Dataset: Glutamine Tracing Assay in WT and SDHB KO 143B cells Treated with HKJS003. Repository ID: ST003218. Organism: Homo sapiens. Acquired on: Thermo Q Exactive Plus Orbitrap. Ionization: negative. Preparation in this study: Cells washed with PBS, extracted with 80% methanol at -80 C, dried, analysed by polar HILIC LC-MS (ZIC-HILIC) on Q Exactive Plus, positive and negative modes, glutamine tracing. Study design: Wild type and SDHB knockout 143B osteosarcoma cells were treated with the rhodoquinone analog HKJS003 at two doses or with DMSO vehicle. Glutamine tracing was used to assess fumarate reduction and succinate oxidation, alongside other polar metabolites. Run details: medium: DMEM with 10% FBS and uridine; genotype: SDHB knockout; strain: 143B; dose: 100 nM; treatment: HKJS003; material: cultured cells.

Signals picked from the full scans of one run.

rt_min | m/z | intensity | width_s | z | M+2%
10.38 | 212.094 | 1.1e5 | 15 | - | -
10.38 | 314.880 | 1.1e5 | 40 | - | -
10.38 | 511.178 | 1.0e5 | 26 | - | -
10.38 | 203.093 | 1.0e5 | 26 | - | -
10.38 | 211.073 | 9.7e4 | 13 | - | -
10.38 | 156.056 | 9.6e4 | 22 | - | -
10.38 | 205.072 | 9.4e4 | 6 | - | -
10.38 | 174.078 | 9.3e4 | 36 | - | -
10.38 | 89.013 | 9.1e4 | 10 | - | -
10.38 | 158.071 | 8.1e4 | 15 | - | -
10.38 | 142.040 | 7.9e4 | 19 | - | -
10.38 | 126.030 | 7.9e4 | 55 | - | -
10.38 | 199.062 | 7.8e4 | 31 | - | -
10.38 | 165.077 | 7.8e4 | 49 | - | -
10.38 | 191.093 | 7.7e4 | 47 | - | -
10.38 | 176.082 | 6.7e4 | 20 | - | -
10.38 | 143.035 | 6.3e4 | 15 | - | -
10.38 | 199.073 | 6.0e4 | 15 | - | -
10.38 | 188.093 | 5.6e4 | 16 | - | -
10.41 | 76.003 | 1.6e5 | 7 | - | -
10.41 | 149.008 | 1.1e5 | 13 | - | -
10.41 | 115.014 | 1.0e5 | 16 | - | -
10.41 | 172.957 | 8.2e4 | 29 | - | -
10.41 | 137.046 | 7.4e4 | 12 | - | -
10.41 | 196.902 | 7.0e4 | 10 | - | -
10.41 | 153.030 | 6.6e4 | 12 | - | -
10.41 | 167.057 | 5.7e4 | 6 | - | -
10.43 | 289.068 | 5.1e5 | 10 | 1 | -
10.43 | 271.058 | 1.9e5 | 10 | 1 | -
10.43 | 356.862 | 7.1e4 | 25 | - | -
10.43 | 388.994 | 6.0e4 | 10 | - | -
10.43 | 371.539 | 5.9e4 | 12 | - | -
10.44 | 336.888 | 1.1e5 | 23 | - | -
10.44 | 282.954 | 6.4e4 | 17 | - | -
10.46 | 234.914 | 6.8e4 | 27 | - | -
10.46 | 434.865 | 6.3e4 | 23 | - | -
10.46 | 744.085 | 5.9e4 | 12 | - | -
10.48 | 198.917 | 1.4e5 | 25 | - | -
10.51 | 174.946 | 4.3e5 | 45 | - | -
10.51 | 275.872 | 9.8e4 | 31 | - | -
10.51 | 182.963 | 8.6e4 | 259 | - | -
10.51 | 158.943 | 7.5e4 | 25 | - | -
10.51 | 164.115 | 7.3e4 | 198 | - | -
10.51 | 653.151 | 5.4e4 | 19 | - | -
10.53 | 104.024 | 8.6e4 | 22 | - | -
10.53 | 649.132 | 8.0e4 | 17 | - | -
10.53 | 177.041 | 7.3e4 | 7 | - | -
10.53 | 204.089 | 7.3e4 | 17 | - | -
10.53 | 203.057 | 6.2e4 | 15 | - | -
10.53 | 180.077 | 6.2e4 | 10 | - | -
10.53 | 185.046 | 5.6e4 | 19 | - | -
10.53 | 338.067 | 1.2e5 | 11 | 1 | -
10.55 | 648.135 | 8.8e4 | 16 | - | -
10.55 | 276.895 | 5.7e4 | 25 | - | -
10.56 | 654.149 | 8.2e4 | 15 | 1 | 16
10.56 | 294.832 | 5.9e4 | 23 | 1 | -
10.58 | 80.010 | 6.3e4 | 20 | - | -
10.60 | 272.884 | 3.2e5 | 25 | - | -
10.60 | 192.911 | 1.4e5 | 31 | - | -
10.60 | 352.850 | 9.3e4 | 26 | - | -
10.60 | 252.924 | 8.4e4 | 23 | - | -
10.60 | 93.000 | 6.0e4 | 26 | - | -
10.60 | 145.086 | 5.9e4 | 31 | - | -
10.60 | 238.910 | 5.4e4 | 24 | - | -
10.65 | 195.905 | 3.5e5 | 32 | - | -
10.65 | 236.023 | 3.2e5 | 10 | - | -
10.66 | 273.884 | 5.9e4 | 29 | - | -
10.66 | 479.152 | 5.6e4 | 12 | - | -
10.68 | 166.974 | 4.6e5 | 12 | - | -
10.68 | 266.901 | 3.3e5 | 10 | - | -
10.68 | 88.987 | 1.9e5 | 15 | - | -
10.68 | 244.952 | 9.4e4 | 10 | - | -
10.68 | 196.903 | 9.3e4 | 20 | - | -
10.68 | 264.943 | 6.1e4 | 10 | - | -
10.70 | 246.062 | 1.0e5 | 10 | - | -
10.70 | 199.073 | 5.9e4 | 7 | - | -
10.70 | 256.089 | 5.6e4 | 7 | - | -
10.72 | 588.076 | 7.9e4 | 13 | - | -
10.72 | 255.092 | 7.8e4 | 9 | - | -
10.72 | 639.142 | 7.5e4 | 15 | - | -
10.73 | 275.089 | 1.6e5 | 10 | 1 | -
10.75 | 286.119 | 6.6e4 | 10 | - | -
10.75 | 285.122 | 5.6e4 | 10 | - | -
10.75 | 644.159 | 7.3e4 | 12 | 1 | 17
10.75 | 589.074 | 5.4e4 | 12 | 1 | 57
10.77 | 638.145 | 8.7e4 | 13 | - | -
10.77 | 189.041 | 6.0e4 | 13 | - | -
10.77 | 143.035 | 5.7e4 | 9 | - | -
10.78 | 615.158 | 1.2e5 | 12 | - | -
10.78 | 668.064 | 7.3e4 | 13 | - | -
10.78 | 667.065 | 6.8e4 | 15 | - | -
10.78 | 643.161 | 6.0e4 | 12 | - | -
10.80 | 307.578 | 3.8e5 | 10 | - | -
10.80 | 310.086 | 3.3e5 | 10 | - | -
10.80 | 678.096 | 2.3e5 | 13 | - | -
10.80 | 674.078 | 2.3e5 | 12 | 1 | 24
10.80 | 672.083 | 1.9e5 | 13 | - | -
10.80 | 305.069 | 1.6e5 | 10 | 2 | -
10.80 | 677.099 | 1.1e5 | 13 | - | -
10.80 | 259.013 | 6.7e4 | 26 | - | -
